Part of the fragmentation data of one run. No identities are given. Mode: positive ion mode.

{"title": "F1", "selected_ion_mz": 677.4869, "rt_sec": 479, "Mz": [215.128, 337.108, 365.138, 555.207, 674.444, 675.455, 675.909, 677.485], "height": [1, 2, 9, 1, 2, 3, 1, 100]}

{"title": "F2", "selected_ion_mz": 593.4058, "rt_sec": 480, "Mz": [93.068, 400.277, 411.365, 412.371, 413.372, 590.436, 591.321, 591.389, 593.406], "height": [1, 1, 11, 3, 2, 3, 3, 4, 100]}

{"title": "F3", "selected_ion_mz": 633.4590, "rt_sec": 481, "Mz": [129.015, 133.087, 205.194, 335.222, 453.363, 519.268, 630.407, 631.354, 631.425, 633.458], "height": [5, 2, 2, 3, 2, 2, 2, 3, 24, 100]}

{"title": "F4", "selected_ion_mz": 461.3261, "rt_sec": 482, "Mz": [109.099, 187.153, 215.139, 293.136, 383.317, 384.319, 422.353, 440.363, 458.361, 461.326], "height": [3, 3, 3, 4, 6, 3, 11, 3, 6, 100]}

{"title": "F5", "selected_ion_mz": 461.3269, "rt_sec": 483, "Mz": [95.086, 112.048, 123.117, 149.135, 293.137, 404.346, 422.351, 440.361, 458.360, 461.325], "height": [2, 2, 3, 2, 5, 2, 14, 5, 8, 100]}

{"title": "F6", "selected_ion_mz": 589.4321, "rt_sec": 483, "Mz": [317.177, 393.359, 395.209, 411.368, 587.293, 587.406, 589.430], "height": [5, 5, 4, 8, 4, 6, 100]}

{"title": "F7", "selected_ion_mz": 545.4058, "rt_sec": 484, "Mz": [163.068, 421.224, 542.414, 543.377, 545.405], "height": [1, 1, 1, 3, 100]}

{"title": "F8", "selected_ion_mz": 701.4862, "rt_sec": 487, "Mz": [371.246, 438.290, 467.317, 505.330, 525.356, 573.401, 612.921, 698.452, 699.486, 701.485], "height": [3, 4, 3, 3, 3, 3, 3, 5, 14, 100]}

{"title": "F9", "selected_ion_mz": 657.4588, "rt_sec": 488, "Mz": [654.394, 655.447, 657.459], "height": [3, 12, 100]}

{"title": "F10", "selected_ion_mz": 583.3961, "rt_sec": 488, "Mz": [177.127, 365.146, 411.222, 463.215, 580.350, 581.316, 581.377, 583.396], "height": [3, 2, 4, 3, 2, 3, 3, 100]}

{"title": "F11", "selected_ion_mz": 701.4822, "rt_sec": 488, "Mz": [380.246, 409.273, 467.314, 554.882, 670.456, 699.411, 699.473, 699.762, 701.487], "height": [6, 7, 12, 4, 4, 4, 10, 4, 100]}

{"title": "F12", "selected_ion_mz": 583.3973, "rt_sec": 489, "Mz": [177.130, 207.099, 399.321, 411.218, 581.344, 581.401, 583.398], "height": [2, 2, 3, 2, 4, 4, 100]}

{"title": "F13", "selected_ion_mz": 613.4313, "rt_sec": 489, "Mz": [384.374, 393.356, 394.357, 411.368, 412.368, 430.376, 610.340, 611.339, 611.417, 613.432], "height": [4, 4, 12, 5, 7, 3, 9, 4, 12, 100]}

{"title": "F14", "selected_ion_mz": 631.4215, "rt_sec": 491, "Mz": [127.112, 279.230, 319.226, 335.217, 353.230, 451.347, 628.451, 629.419, 629.460, 631.423], "height": [1, 1, 2, 3, 2, 1, 2, 4, 8, 100]}

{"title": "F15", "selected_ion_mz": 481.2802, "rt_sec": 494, "Mz": [425.217, 479.343, 481.279], "height": [9, 17, 100]}

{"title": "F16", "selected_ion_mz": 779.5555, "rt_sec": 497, "Mz": [337.107, 776.524, 777.533, 779.554], "height": [2, 3, 6, 100]}

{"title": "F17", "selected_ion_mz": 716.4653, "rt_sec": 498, "Mz": [133.084, 283.263, 713.469, 713.524, 714.389, 714.473, 714.895, 716.464], "height": [7, 5, 12, 9, 9, 5, 5, 100]}

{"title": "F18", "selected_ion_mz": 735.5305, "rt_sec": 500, "Mz": [337.106, 732.462, 732.543, 733.401, 733.452, 733.524, 735.531], "height": [3, 5, 7, 6, 5, 10, 100]}

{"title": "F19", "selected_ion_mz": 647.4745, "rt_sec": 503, "Mz": [250.121, 310.156, 311.177, 331.223, 337.105, 349.200, 644.450, 645.345, 645.443, 647.473], "height": [3, 4, 3, 3, 13, 4, 7, 3, 15, 100]}

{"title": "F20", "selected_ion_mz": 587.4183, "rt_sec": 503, "Mz": [117.092, 177.131, 411.365, 455.237, 537.355, 584.388, 584.422, 585.391, 585.435, 587.417], "height": [3, 2, 9, 3, 2, 3, 9, 8, 19, 100]}

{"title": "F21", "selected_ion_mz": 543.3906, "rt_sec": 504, "Mz": [191.179, 251.054, 477.333, 485.368, 489.308, 507.342, 541.369, 541.416, 543.391], "height": [4, 4, 4, 3, 4, 11, 5, 11, 100]}

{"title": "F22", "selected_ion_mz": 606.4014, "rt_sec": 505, "Mz": [411.366, 603.451, 604.392, 604.454, 604.887, 606.402], "height": [3, 39, 3, 19, 2, 100]}

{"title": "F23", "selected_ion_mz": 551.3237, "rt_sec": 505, "Mz": [393.188, 449.255, 450.261, 451.269, 477.249, 478.251, 495.260, 519.310, 549.308, 551.324], "height": [2, 15, 5, 6, 9, 3, 5, 3, 4, 100]}

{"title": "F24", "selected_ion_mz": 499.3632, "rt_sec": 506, "Mz": [455.359, 496.356, 497.323, 497.382, 499.365], "height": [7, 6, 9, 13, 100]}

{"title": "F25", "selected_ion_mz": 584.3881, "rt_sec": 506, "Mz": [133.083, 261.145, 319.132, 541.291, 581.401, 582.384, 584.385], "height": [3, 4, 3, 3, 8, 3, 100]}

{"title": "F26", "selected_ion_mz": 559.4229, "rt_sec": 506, "Mz": [249.147, 251.121, 261.156, 519.318, 520.309, 557.355, 557.403, 559.420], "height": [6, 9, 6, 15, 18, 8, 11, 100]}

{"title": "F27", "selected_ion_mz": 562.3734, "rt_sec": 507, "Mz": [207.136, 266.151, 267.160, 515.312, 559.138, 559.420, 560.132, 560.374, 560.421, 562.373], "height": [10, 2, 3, 3, 8, 12, 6, 2, 8, 100]}

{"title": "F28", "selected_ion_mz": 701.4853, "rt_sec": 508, "Mz": [157.100, 380.249, 389.249, 438.298, 438.793, 447.299, 679.460, 698.487, 699.468, 701.486], "height": [6, 8, 6, 9, 9, 6, 6, 8, 14, 100]}

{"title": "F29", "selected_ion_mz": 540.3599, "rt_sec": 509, "Mz": [73.047, 223.068, 225.045, 266.999, 285.010, 299.062, 355.074, 356.074, 357.067, 540.360], "height": [8, 11, 18, 10, 20, 12, 26, 12, 12, 100]}

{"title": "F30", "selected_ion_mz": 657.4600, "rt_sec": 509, "Mz": [227.130, 261.137, 654.437, 654.467, 655.471, 657.461], "height": [4, 2, 5, 5, 7, 100]}

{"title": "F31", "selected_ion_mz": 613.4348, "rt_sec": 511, "Mz": [317.176, 319.218, 327.235, 328.231, 610.355, 610.418, 611.354, 611.409, 611.911, 613.432], "height": [24, 4, 7, 3, 9, 4, 5, 55, 23, 100]}

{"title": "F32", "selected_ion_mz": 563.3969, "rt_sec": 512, "Mz": [165.089, 207.101, 207.137, 208.141, 249.147, 251.128, 266.149, 267.158, 561.384, 563.396], "height": [10, 25, 100, 11, 13, 28, 5, 15, 6, 7]}

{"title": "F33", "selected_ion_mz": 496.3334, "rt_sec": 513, "Mz": [95.085, 96.922, 142.938, 419.312, 477.341, 493.337, 494.327], "height": [47, 41, 97, 41, 72, 100, 51]}

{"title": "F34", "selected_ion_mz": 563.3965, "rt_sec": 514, "Mz": [165.091, 207.100, 207.136, 208.141, 249.147, 251.126, 267.158, 505.276, 561.386, 563.391], "height": [8, 24, 100, 16, 8, 21, 8, 7, 14, 9]}

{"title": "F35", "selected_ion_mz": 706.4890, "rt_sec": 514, "Mz": [337.104, 365.141, 380.245, 703.509, 704.469, 706.490], "height": [3, 6, 3, 9, 6, 100]}

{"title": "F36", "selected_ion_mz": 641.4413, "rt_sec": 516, "Mz": [305.158, 638.361, 638.457, 638.511, 639.324, 639.429, 639.518, 641.441], "height": [4, 1, 2, 1, 3, 3, 1, 100]}

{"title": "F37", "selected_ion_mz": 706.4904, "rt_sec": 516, "Mz": [365.135, 381.304, 703.447, 703.505, 704.486, 706.489], "height": [3, 2, 8, 10, 5, 100]}

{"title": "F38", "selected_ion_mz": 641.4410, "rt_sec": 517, "Mz": [305.170, 317.172, 638.429, 638.904, 639.319, 639.447, 641.441], "height": [1, 1, 1, 1, 1, 4, 100]}

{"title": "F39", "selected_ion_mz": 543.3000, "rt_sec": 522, "Mz": [142.938, 423.353, 463.339, 541.354, 541.409, 543.300], "height": [7, 7, 3, 9, 12, 100]}

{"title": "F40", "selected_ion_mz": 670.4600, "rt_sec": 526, "Mz": [667.427, 667.521, 670.464], "height": [3, 8, 100]}

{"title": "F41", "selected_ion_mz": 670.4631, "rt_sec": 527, "Mz": [487.362, 588.320, 667.421, 667.479, 667.529, 668.459, 668.509, 670.462], "height": [2, 1, 2, 3, 5, 2, 2, 100]}

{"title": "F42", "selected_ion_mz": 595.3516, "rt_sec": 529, "Mz": [465.216, 483.222, 539.291, 540.294, 592.387, 593.368, 593.443, 595.353], "height": [3, 3, 15, 4, 2, 4, 2, 100]}

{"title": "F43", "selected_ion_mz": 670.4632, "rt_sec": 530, "Mz": [143.086, 407.211, 408.215, 443.186, 617.316, 667.420, 667.515, 667.747, 668.520, 670.463], "height": [1, 10, 1, 1, 1, 1, 3, 1, 1, 100]}

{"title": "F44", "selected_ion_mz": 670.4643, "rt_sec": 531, "Mz": [333.139, 407.209, 408.212, 617.322, 667.077, 667.421, 667.485, 667.779, 668.524, 670.462], "height": [1, 14, 2, 3, 2, 2, 2, 1, 2, 100]}

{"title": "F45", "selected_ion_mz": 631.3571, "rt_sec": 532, "Mz": [133.085, 217.033, 511.399, 628.446, 629.452, 631.351], "height": [3, 3, 5, 3, 16, 100]}

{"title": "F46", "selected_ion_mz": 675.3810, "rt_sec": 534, "Mz": [337.111, 365.141, 555.432, 587.276, 671.971, 672.478, 672.516, 673.495, 675.380], "height": [2, 4, 4, 1, 2, 2, 2, 12, 100]}

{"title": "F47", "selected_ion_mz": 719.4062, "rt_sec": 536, "Mz": [265.257, 326.273, 686.467, 686.956, 715.982, 716.469, 716.505, 716.563, 717.523, 719.409], "height": [2, 1, 3, 2, 1, 3, 3, 1, 8, 100]}

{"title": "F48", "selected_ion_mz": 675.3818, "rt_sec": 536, "Mz": [133.091, 177.113, 337.113, 365.142, 555.424, 652.406, 672.488, 673.375, 673.495, 675.379], "height": [2, 2, 5, 8, 3, 2, 7, 3, 33, 100]}

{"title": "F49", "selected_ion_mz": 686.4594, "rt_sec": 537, "Mz": [99.082, 115.076, 117.091, 175.137, 233.175, 387.250, 479.265, 497.282, 683.477, 686.458], "height": [1, 2, 3, 2, 2, 1, 3, 2, 1, 100]}

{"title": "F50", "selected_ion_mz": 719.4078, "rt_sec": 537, "Mz": [265.253, 326.271, 387.250, 686.455, 686.958, 687.463, 716.486, 716.549, 717.522, 719.408], "height": [4, 3, 3, 6, 8, 5, 3, 3, 5, 100]}

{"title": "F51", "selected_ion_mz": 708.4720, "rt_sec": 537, "Mz": [365.141, 705.456, 706.157, 706.491, 706.828, 708.468], "height": [2, 6, 100, 92, 69, 4]}

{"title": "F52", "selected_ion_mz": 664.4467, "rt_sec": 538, "Mz": [89.061, 311.298, 661.430, 661.467, 662.446, 664.447], "height": [1, 1, 2, 2, 1, 100]}

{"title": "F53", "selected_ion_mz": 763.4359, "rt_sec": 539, "Mz": [89.059, 337.108, 468.220, 643.487, 760.567, 761.509, 761.574, 763.437], "height": [2, 3, 2, 2, 4, 4, 6, 100]}

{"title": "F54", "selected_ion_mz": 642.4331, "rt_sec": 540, "Mz": [87.044, 317.175, 361.198, 639.324, 639.448, 640.469, 642.432], "height": [1, 2, 1, 1, 1, 1, 100]}

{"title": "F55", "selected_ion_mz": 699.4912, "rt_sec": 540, "Mz": [351.229, 380.253, 409.275, 409.773, 438.293, 447.301, 467.318, 496.337, 496.843, 699.487], "height": [3, 3, 5, 3, 5, 3, 5, 5, 3, 100]}

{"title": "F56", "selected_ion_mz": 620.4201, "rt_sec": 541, "Mz": [331.957, 393.977, 413.984, 415.978, 455.993, 475.999, 477.995, 540.014, 558.023, 620.419], "height": [10, 12, 8, 9, 9, 15, 27, 64, 21, 100]}

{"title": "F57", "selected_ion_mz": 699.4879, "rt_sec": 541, "Mz": [409.271, 409.773, 438.296, 438.795, 447.300, 467.316, 496.335, 496.837, 525.357, 699.486], "height": [5, 2, 4, 2, 2, 4, 3, 2, 3, 100]}

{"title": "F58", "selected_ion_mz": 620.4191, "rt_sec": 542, "Mz": [331.958, 393.974, 413.982, 415.976, 455.994, 476.001, 477.997, 540.013, 558.024, 620.420], "height": [14, 17, 12, 14, 13, 19, 35, 100, 34, 72]}

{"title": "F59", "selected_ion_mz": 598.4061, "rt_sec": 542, "Mz": [121.102, 595.417, 598.407], "height": [1, 1, 100]}

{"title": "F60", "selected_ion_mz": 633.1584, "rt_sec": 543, "Mz": [223.067, 285.014, 355.076, 356.072, 357.074, 598.402, 599.410, 630.467, 631.443, 633.159], "height": [2, 1, 2, 2, 4, 3, 2, 2, 2, 100]}

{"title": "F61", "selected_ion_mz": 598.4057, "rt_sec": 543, "Mz": [223.082, 286.017, 443.344, 595.424, 596.418, 598.404], "height": [2, 1, 2, 4, 1, 100]}

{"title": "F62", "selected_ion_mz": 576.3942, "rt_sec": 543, "Mz": [89.059, 133.089, 261.116, 449.325, 571.875, 573.393, 574.384, 574.422, 576.392], "height": [1, 1, 1, 1, 1, 1, 1, 1, 100]}

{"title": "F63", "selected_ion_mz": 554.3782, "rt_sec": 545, "Mz": [80.949, 551.329, 551.395, 551.644, 552.327, 552.398, 552.644, 554.379], "height": [1, 3, 4, 8, 1, 3, 1, 100]}

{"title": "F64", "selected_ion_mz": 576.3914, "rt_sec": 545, "Mz": [317.186, 573.438, 573.896, 574.390, 576.393], "height": [4, 6, 3, 5, 100]}

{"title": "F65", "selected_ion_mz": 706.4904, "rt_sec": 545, "Mz": [365.139, 554.382, 679.476, 702.962, 703.467, 703.553, 703.966, 704.462, 704.536, 706.492], "height": [3, 2, 2, 10, 6, 3, 2, 2, 2, 100]}

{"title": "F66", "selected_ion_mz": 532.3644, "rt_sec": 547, "Mz": [493.364, 529.370, 532.365], "height": [2, 1, 100]}

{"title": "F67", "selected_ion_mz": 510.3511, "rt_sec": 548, "Mz": [256.266, 508.334, 510.353], "height": [3, 2, 100]}

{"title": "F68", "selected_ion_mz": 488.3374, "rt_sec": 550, "Mz": [184.891, 235.135, 411.379, 488.338], "height": [7, 6, 4, 100]}

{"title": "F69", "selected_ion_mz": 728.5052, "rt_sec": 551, "Mz": [706.164, 706.827, 724.977, 725.172, 725.505, 725.838, 726.171, 726.506, 726.841, 728.505], "height": [3, 1, 2, 5, 13, 11, 7, 6, 1, 100]}

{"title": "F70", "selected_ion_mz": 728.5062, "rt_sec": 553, "Mz": [337.113, 706.827, 724.834, 725.166, 725.418, 725.508, 725.836, 726.169, 726.511, 728.506], "height": [1, 1, 1, 2, 1, 9, 10, 5, 3, 100]}

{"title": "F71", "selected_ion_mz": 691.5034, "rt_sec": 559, "Mz": [108.086, 157.122, 175.134, 176.135, 233.175, 267.133, 297.029, 505.339, 621.435, 689.526], "height": [3, 2, 6, 2, 3, 3, 4, 4, 2, 100]}

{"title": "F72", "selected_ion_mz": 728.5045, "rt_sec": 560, "Mz": [337.108, 724.832, 725.169, 725.404, 725.503, 725.840, 726.172, 726.508, 726.843, 728.503], "height": [6, 14, 12, 8, 88, 76, 70, 37, 8, 100]}

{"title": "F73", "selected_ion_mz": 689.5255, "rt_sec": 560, "Mz": [108.087, 117.094, 137.107, 157.122, 166.130, 233.175, 505.342, 563.382, 687.485, 689.525], "height": [15, 11, 9, 11, 13, 9, 13, 9, 12, 100]}

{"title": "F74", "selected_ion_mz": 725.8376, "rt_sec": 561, "Mz": [115.076, 337.105, 612.288, 706.152, 706.495, 723.402, 723.503, 725.838], "height": [3, 4, 2, 3, 3, 8, 2, 100]}

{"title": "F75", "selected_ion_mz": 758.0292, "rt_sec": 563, "Mz": [458.336, 755.549, 756.518, 758.029], "height": [1, 2, 2, 100]}

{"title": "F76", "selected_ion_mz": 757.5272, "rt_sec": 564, "Mz": [755.579, 757.526], "height": [2, 100]}

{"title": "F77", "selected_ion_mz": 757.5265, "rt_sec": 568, "Mz": [756.519, 757.022, 757.391, 757.527, 757.753, 757.867, 757.915], "height": [12, 10, 1, 100, 1, 1, 1]}

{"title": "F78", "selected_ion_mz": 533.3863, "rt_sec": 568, "Mz": [249.107, 318.794, 363.791, 408.796, 531.389, 533.387], "height": [3, 7, 4, 5, 8, 100]}

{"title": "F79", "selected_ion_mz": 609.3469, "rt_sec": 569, "Mz": [158.965, 223.062, 607.333, 607.415, 607.453, 609.347], "height": [2, 2, 29, 3, 6, 100]}

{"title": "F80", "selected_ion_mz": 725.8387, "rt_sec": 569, "Mz": [337.109, 387.252, 438.294, 467.324, 505.340, 563.388, 706.161, 722.535, 723.534, 725.838], "height": [1, 1, 2, 1, 1, 1, 1, 1, 1, 100]}

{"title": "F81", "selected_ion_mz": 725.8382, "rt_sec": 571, "Mz": [117.092, 337.109, 467.820, 505.342, 561.372, 706.155, 722.548, 723.500, 725.837], "height": [1, 1, 1, 1, 1, 1, 1, 2, 100]}

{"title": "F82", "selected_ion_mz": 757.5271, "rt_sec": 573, "Mz": [69.044, 337.104, 389.266, 594.513, 732.154, 755.521, 756.024, 757.526], "height": [3, 8, 3, 4, 3, 7, 4, 100]}

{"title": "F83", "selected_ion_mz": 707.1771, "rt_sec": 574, "Mz": [99.081, 108.085, 115.076, 117.091, 175.134, 223.065, 233.176, 356.074, 357.072, 707.176], "height": [2, 3, 3, 3, 2, 2, 3, 2, 4, 100]}

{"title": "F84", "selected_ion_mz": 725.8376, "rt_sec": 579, "Mz": [438.291, 725.839], "height": [1, 100]}

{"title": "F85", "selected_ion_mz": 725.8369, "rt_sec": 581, "Mz": [117.088, 337.109, 447.307, 505.338, 725.837], "height": [1, 1, 1, 1, 100]}

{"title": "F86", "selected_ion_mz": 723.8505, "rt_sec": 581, "Mz": [99.083, 389.245, 409.271, 438.292, 447.300, 467.309, 496.330, 554.387, 621.430, 721.510], "height": [55, 52, 71, 79, 54, 90, 56, 96, 61, 100]}

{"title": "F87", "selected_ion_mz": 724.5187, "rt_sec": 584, "Mz": [117.090, 389.252, 447.303, 467.323, 496.335, 525.360, 679.461, 720.664, 721.509, 722.505], "height": [97, 100, 62, 71, 89, 93, 72, 71, 66, 83]}

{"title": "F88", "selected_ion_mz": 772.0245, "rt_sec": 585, "Mz": [313.200, 389.249, 447.297, 725.841, 737.511, 768.851, 769.183, 769.547, 769.589, 772.024], "height": [6, 6, 5, 6, 5, 8, 10, 9, 8, 100]}

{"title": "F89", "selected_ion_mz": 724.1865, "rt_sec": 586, "Mz": [117.091, 175.137, 409.266, 438.293, 447.298, 467.312, 496.336, 496.841, 679.469, 722.158], "height": [64, 49, 59, 100, 50, 99, 78, 61, 53, 77]}

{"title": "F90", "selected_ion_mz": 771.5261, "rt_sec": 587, "Mz": [725.504, 725.840, 726.172, 768.867, 769.192, 769.525, 771.525], "height": [8, 4, 5, 10, 9, 12, 100]}

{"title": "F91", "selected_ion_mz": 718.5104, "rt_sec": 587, "Mz": [117.091, 380.249, 409.271, 438.291, 438.791, 447.297, 467.311, 467.813, 496.334, 525.353], "height": [42, 58, 100, 91, 45, 52, 86, 43, 71, 49]}

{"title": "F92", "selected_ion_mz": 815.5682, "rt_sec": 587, "Mz": [337.104, 634.575, 652.598, 725.842, 726.161, 812.623, 813.606, 815.569], "height": [1, 1, 2, 1, 1, 1, 1, 100]}

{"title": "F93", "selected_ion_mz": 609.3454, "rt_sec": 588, "Mz": [285.012, 355.073, 607.332, 607.496, 609.344], "height": [7, 8, 32, 7, 100]}

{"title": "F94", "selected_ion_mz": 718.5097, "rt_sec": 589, "Mz": [380.250, 389.255, 409.270, 438.292, 447.297, 467.314, 467.814, 496.334, 525.356, 554.377], "height": [45, 45, 75, 100, 47, 85, 46, 79, 45, 39]}

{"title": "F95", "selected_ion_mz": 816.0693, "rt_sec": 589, "Mz": [447.295, 634.589, 652.593, 814.566, 816.070], "height": [1, 1, 1, 4, 100]}

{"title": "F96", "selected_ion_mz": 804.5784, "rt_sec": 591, "Mz": [117.091, 175.134, 186.124, 389.255, 447.299, 505.340, 563.383, 621.421, 679.467, 737.510], "height": [84, 73, 55, 91, 100, 96, 72, 61, 49, 58]}

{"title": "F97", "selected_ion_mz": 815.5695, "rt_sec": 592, "Mz": [813.550, 815.568], "height": [1, 100]}

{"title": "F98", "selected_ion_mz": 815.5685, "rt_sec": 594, "Mz": [814.059, 815.568], "height": [1, 100]}

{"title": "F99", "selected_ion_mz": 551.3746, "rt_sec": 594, "Mz": [175.070, 204.092, 249.064, 298.355, 467.815, 551.372], "height": [20, 19, 22, 14, 13, 100]}

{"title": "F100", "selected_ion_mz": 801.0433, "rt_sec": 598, "Mz": [99.081, 115.077, 117.092, 157.124, 447.299, 563.366, 621.421, 725.843, 799.537, 801.045], "height": [6, 9, 7, 6, 6, 6, 6, 7, 14, 100]}

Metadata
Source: Homo sapiens
Mass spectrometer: maXis
This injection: clinical group: pregnant; method: C18 RP-UHPLC, positive, Bruker maXis Impact; treatment: after probiotic supplement; material: rectal swab
Study: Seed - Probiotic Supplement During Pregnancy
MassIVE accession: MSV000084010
